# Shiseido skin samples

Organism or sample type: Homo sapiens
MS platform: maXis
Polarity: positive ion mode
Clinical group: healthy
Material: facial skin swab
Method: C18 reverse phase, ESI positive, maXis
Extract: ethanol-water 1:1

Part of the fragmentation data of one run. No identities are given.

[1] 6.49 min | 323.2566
[323.2558,100] [189.0491,16] [280.9710,16] [301.1628,16] [321.2430,13] [269.8846,13] [119.0075,13] [217.0858,13] [91.0525,12] [236.2407,12] [185.1328,12] [283.2667,12] [181.1217,11] [158.1125,11]

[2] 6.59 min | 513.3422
[513.3388,100] [255.2290,15] [276.1820,12] [450.2815,11] [123.1144,11] [280.2330,10] [156.0780,10] [347.1656,10] [177.1116,10] [473.6960,10] [442.2666,9] [277.0901,9] [510.3045,9] [500.1628,9]

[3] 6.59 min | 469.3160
[469.3144,100] [255.2239,11] [262.1266,11] [235.2072,9] [311.9857,9] [105.0541,8] [311.2881,8] [467.3470,7] [155.0977,7] [355.2266,6] [250.9676,6] [348.8322,6] [263.0611,6] [376.8085,6]

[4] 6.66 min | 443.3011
[443.2966,100] [281.1651,16] [338.2065,13] [440.9226,13] [441.7643,11] [332.8525,10] [385.3022,10] [167.0106,9] [373.2209,9] [371.1846,9] [441.3341,8] [157.0992,8] [426.8700,8] [394.4255,7]

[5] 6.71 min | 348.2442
[348.2433,100] [293.1730,94] [329.2707,62] [311.1907,56] [121.0392,46] [228.0970,43] [201.1318,42] [109.1009,40] [95.0875,38] [138.1367,37] [184.8683,35] [296.1704,35] [287.1154,35] [130.9976,34]

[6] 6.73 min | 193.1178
[95.0896,100] [97.1019,81] [174.9957,72] [109.0991,45] [174.9616,25] [175.0217,11]

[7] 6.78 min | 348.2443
[348.2470,100] [223.0474,64] [311.1902,49] [329.1998,35] [293.1763,33] [219.2093,25] [311.2540,20] [331.2628,16] [193.1130,15] [135.1028,14] [131.0048,13] [327.7503,13] [221.1322,13] [317.1983,13]

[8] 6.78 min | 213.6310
[202.1232,100] [131.0022,52] [168.1057,25] [97.0652,21] [185.0350,21] [190.0074,19] [174.1536,18] [196.1212,16] [95.0848,15] [163.1455,14] [167.0153,12] [164.9876,12] [187.0002,12] [149.0127,10]

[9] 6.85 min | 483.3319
[483.3274,100] [281.2554,14] [270.2560,6] [95.0863,6] [451.9926,5] [269.2502,4] [365.1495,4] [163.0275,4] [218.0961,4] [227.9743,4] [459.1721,4] [219.2160,4] [163.1511,3] [196.0852,3]

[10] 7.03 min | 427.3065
[427.3017,100] [325.2079,18] [324.3294,14] [274.8666,13] [251.0820,11] [222.1609,9] [237.8602,9] [157.1242,8] [382.2301,8] [326.1977,8] [345.2114,8] [367.2518,7] [400.9295,7] [362.2264,7]

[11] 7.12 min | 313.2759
[313.2736,100] [277.2076,20] [311.2551,16] [95.0875,16] [295.2000,15] [311.1851,12] [169.1973,12] [253.2394,9] [296.2079,9] [298.1235,9] [181.9897,4]

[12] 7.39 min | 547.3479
[547.3463,100] [283.2625,28] [284.2654,10] [544.8717,7] [544.3884,4] [545.3970,4] [133.0843,4] [311.2957,4] [408.7213,4] [239.2454,4] [405.2940,4] [537.0044,4] [451.0134,3] [529.9669,3]

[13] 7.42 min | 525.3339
[523.3618,100] [522.8549,64] [283.2677,61] [523.5443,43] [311.2939,42] [523.8281,40] [481.2757,40] [272.2487,28] [377.2194,28] [251.0811,27] [388.8555,25] [413.1408,24] [177.1066,24] [347.2133,24]

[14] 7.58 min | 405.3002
[405.2985,100] [157.1665,26] [403.2603,20] [137.0504,15] [267.2630,15] [368.8835,14] [264.8777,13] [266.1690,8] [139.0353,7] [378.8077,7]

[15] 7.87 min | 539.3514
[539.3470,100] [311.2964,53] [312.3013,48] [298.2817,20] [281.2936,14] [306.1594,13] [225.1086,13] [369.2208,13] [309.7046,12] [430.3622,12] [532.8515,12] [441.2741,12] [162.0859,12] [474.3882,11]

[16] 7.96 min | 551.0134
[536.9995,100] [527.9971,54] [216.9567,34] [548.3487,33] [481.9806,31] [124.0867,31] [357.3437,31] [528.8031,28] [397.3048,25] [547.9030,24] [95.0093,23] [152.9809,22] [239.9578,22] [537.4990,22]

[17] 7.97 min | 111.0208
[100.0338,100] [109.0166,93] [106.0177,90] [100.0132,83] [98.9554,69] [102.0813,38]

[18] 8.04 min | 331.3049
[331.3021,100] [117.0781,48] [99.0608,41] [329.1969,36] [131.0859,33] [314.2856,32] [297.1266,28] [218.9339,25] [262.1727,13]

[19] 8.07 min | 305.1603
[305.1581,100] [263.1197,31] [117.9667,30] [244.8815,29] [202.1253,25] [303.2709,22] [190.0874,16]

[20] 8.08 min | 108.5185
[108.5178,100] [99.5098,32] [100.7689,11] [100.8386,10] [98.0220,9] [100.6193,8] [100.6914,8]

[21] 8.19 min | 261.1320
[261.1316,100] [251.9143,11]

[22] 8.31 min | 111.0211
[97.0127,100] [100.0098,80] [109.0200,63]

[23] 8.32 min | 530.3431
[530.3395,100] [199.1685,59] [227.2039,57] [527.3879,46] [394.2821,40] [349.2467,37] [527.9596,35] [361.7898,31] [506.5109,31] [447.8068,30] [359.2827,29] [528.4097,28] [376.7643,28] [178.1264,27]

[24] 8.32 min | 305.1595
[305.1619,100] [263.8914,20] [263.2010,17] [280.9068,11] [303.1832,10] [300.9088,4]

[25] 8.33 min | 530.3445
[530.3381,100] [228.2040,15] [527.9637,13] [312.2901,10] [527.3880,10] [528.3635,7] [363.9772,7] [229.2127,6] [365.1266,6] [155.1453,6] [199.1657,6] [464.0401,6] [283.2239,5] [199.0791,5]

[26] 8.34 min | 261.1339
[261.1328,100] [225.8933,10] [216.0052,4]

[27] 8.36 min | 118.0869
[118.0876,100]

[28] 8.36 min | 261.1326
[261.1307,100] [150.1046,17] [192.1506,11] [252.9082,9] [219.1154,6]

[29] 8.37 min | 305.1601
[305.1586,100] [90.9749,14] [163.9059,12] [283.8867,10] [208.0071,9] [285.8115,9] [233.8980,8] [281.9033,6]

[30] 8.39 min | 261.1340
[261.1321,100] [223.8683,14] [210.9745,12] [177.1346,9] [177.9476,9] [226.2767,9] [243.9099,8] [256.8894,8]

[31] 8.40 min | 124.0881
[124.0870,100] [123.0913,14] [124.0343,3]

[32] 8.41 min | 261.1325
[261.1340,100] [193.1582,11] [243.1602,11] [242.0514,10]

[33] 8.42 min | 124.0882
[124.0873,100] [123.0931,12] [124.1330,7] [124.0360,4]

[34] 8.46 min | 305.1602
[305.1610,100] [281.9047,34] [218.9347,14] [262.8835,13] [263.8904,13] [246.8790,12] [156.9911,12] [245.8932,12] [234.9068,12] [244.8522,6] [303.2886,5]

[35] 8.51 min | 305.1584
[305.1594,100] [263.8961,17] [303.1858,17] [210.8861,12] [239.0901,8] [235.8975,7] [194.8635,5]

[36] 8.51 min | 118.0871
[118.0867,100] [100.5091,29] [106.5203,12]

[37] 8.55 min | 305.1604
[305.1602,100] [263.8910,18] [243.9007,16] [279.9193,13] [258.8919,11] [233.8980,10] [284.1198,9] [207.1365,9] [217.8892,9] [303.2367,8] [107.9645,8] [251.9081,8] [174.8637,6] [239.8866,3]

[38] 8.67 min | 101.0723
[101.0715,100] [100.0738,13] [101.2345,4]

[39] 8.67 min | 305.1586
[305.1560,100] [263.8887,24] [218.8964,13] [260.9039,12] [282.9027,11] [211.8876,10] [235.8903,10] [217.8810,10] [238.9023,10] [233.8867,9] [289.1382,8] [253.9057,8] [257.8989,7] [262.8958,6]

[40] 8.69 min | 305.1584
[305.1598,100] [113.0638,15] [221.9785,11] [178.9612,8] [303.1378,8] [281.9035,8] [238.9130,2]

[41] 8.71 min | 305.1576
[305.1557,100] [281.8953,16] [303.1752,10] [115.9509,9] [251.9165,8] [235.8965,7] [291.1325,7] [264.8866,7] [260.0616,7] [288.0511,5] [252.9058,5] [263.1682,3]

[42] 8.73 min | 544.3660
[544.3638,100] [227.2024,59] [228.2061,13] [177.1197,12] [227.1620,12] [301.1938,11] [478.9248,10] [384.1787,10] [541.8754,9] [109.0995,9] [407.7054,8] [541.4838,8] [229.8035,8] [159.9673,8]

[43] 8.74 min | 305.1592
[305.1607,100] [281.9001,12] [246.1075,12] [90.9788,11] [303.1622,11] [263.8866,8] [194.1229,8] [262.8972,8] [213.0897,6] [270.9306,6] [289.6819,5]

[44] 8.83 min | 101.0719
[101.0707,100] [101.0999,10]

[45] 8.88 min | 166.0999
[124.0865,100]

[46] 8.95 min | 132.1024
[132.1044,100] [86.1000,32] [120.0263,23] [126.9657,18] [117.9618,15] [109.9729,9]

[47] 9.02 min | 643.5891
[643.5848,100] [391.3065,43] [137.0078,28] [559.3116,16] [177.1196,15] [118.0969,15] [369.1970,15] [373.1059,13] [153.0053,13] [140.9009,12] [443.3780,12] [598.8698,12] [89.0560,11] [171.0123,11]

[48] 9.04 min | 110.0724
[109.0782,100] [110.0817,45] [110.0757,36] [109.1185,28]

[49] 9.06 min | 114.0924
[114.0926,100] [101.5087,12]

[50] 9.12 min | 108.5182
[108.5170,100]

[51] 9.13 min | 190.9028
[150.1153,100] [134.0621,93]

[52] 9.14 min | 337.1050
[337.1031,100] [163.9169,24] [303.1773,19] [294.0901,17] [335.1459,15]

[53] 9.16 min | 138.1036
[138.1013,100] [91.0524,17]

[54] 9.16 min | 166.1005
[166.1024,100] [124.0766,18]

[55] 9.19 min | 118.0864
[118.0849,100] [118.1212,27] [118.0626,19] [117.0649,11]

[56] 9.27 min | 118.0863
[118.0882,100] [116.1491,15]

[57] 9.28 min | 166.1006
[166.0990,100] [150.0828,10] [124.0832,9] [126.0804,9] [124.1367,7]

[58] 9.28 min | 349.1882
[101.0592,100] [240.8996,74] [80.9484,53] [155.1041,48] [347.1891,47] [331.2018,26]

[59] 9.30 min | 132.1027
[132.1042,100] [115.9626,9] [100.8719,5] [118.9138,4] [94.9300,4]

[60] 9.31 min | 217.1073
[217.1084,100] [199.1406,22]

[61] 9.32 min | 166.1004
[166.1014,100] [138.0758,30] [95.0743,27] [124.0895,23]

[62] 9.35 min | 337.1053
[337.1069,100] [215.0883,33] [219.0550,26] [335.1438,24] [115.1103,22] [201.1098,22] [138.9915,17]

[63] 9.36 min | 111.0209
[106.0149,100]

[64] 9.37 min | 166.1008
[166.1003,100] [124.0873,41] [125.0792,11] [123.9984,7]

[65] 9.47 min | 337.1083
[337.1035,100] [335.1656,15] [335.2219,11] [302.8101,10] [132.0979,8]

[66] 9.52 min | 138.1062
[138.1057,100] [111.0891,21] [112.9836,16] [89.2328,5]

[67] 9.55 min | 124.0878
[124.0870,100] [123.0927,11] [123.9676,3] [124.1185,3] [124.0355,3] [123.0545,1]

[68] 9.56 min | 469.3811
[469.3800,100] [467.2521,19] [168.9238,13] [391.2550,13] [198.1241,12] [332.8405,10] [298.7905,10] [425.9125,5]

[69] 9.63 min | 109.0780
[109.0807,100]

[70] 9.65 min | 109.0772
[109.0755,100]

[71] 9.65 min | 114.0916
[114.0901,100] [114.0531,23]

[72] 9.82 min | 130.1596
[130.1591,100] [99.5112,19]

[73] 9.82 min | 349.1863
[349.1852,100] [109.0982,12] [291.0843,11] [281.9515,9]

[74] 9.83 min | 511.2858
[142.9377,100] [511.2890,23] [216.9266,11] [449.0208,6] [144.9321,6] [509.2547,6] [244.2453,6] [311.2960,5] [337.1152,5] [374.9784,5] [160.9465,4] [435.3871,4] [148.9330,4] [242.2852,4]

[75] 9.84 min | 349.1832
[349.1853,100] [95.0147,12] [312.2242,10] [294.1666,9]

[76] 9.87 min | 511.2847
[142.9386,100] [274.9905,10] [89.0639,9] [106.9653,7] [254.8744,7] [216.9274,6] [509.2393,6] [467.0153,5] [443.9484,4] [492.9740,4] [446.1010,3] [472.0011,3] [443.4197,3]

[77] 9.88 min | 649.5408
[649.5381,100] [164.9219,7] [278.9146,5] [483.1732,3] [142.9377,3] [117.0908,3] [163.1505,3] [311.3397,3] [218.9156,2] [301.1385,2] [101.0971,2] [207.0812,2] [573.6871,2] [313.1929,2]

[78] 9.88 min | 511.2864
[142.9391,100] [162.1349,12] [282.2728,11] [360.8972,10] [160.9537,10] [447.0109,10] [190.9030,9] [442.9137,9] [511.2850,8] [258.9828,8] [168.9191,8] [404.9841,8] [441.1521,8] [465.7958,7]

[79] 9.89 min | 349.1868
[349.1849,100] [190.8986,12]

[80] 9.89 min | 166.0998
[166.0994,100] [83.0614,19] [124.0826,18] [149.9332,18] [125.0870,13]

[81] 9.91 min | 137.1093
[137.1092,100] [79.2136,6]

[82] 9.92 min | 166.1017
[125.0828,100] [122.0720,88] [124.0852,64]

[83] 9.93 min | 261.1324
[261.1292,100] [245.1453,7] [135.0012,7] [201.1127,6] [220.1672,6] [226.9486,5] [190.1310,4] [124.0282,4] [90.9736,3]

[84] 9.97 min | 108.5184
[98.0119,100] [88.0043,78] [106.0175,49] [97.0083,48] [100.0122,47] [87.0057,45] [89.9633,37] [96.0106,36] [88.0242,35] [97.0282,31] [89.0016,28] [74.9367,24] [91.0193,22] [89.9506,18]

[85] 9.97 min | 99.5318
[97.0296,100] [88.0233,82] [79.0182,29] [91.0221,28] [97.0140,26] [89.0009,23] [98.0053,22] [98.0235,18] [87.0028,15] [82.0117,12]

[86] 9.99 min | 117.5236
[82.0156,100] [94.9414,29]

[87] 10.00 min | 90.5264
[88.0232,100] [79.0179,67] [88.5222,19]

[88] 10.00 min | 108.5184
[90.9478,100] [98.0125,60] [87.0038,53] [78.0111,31] [97.0084,22] [89.9553,16] [94.9433,14] [96.0119,12] [101.0129,9]
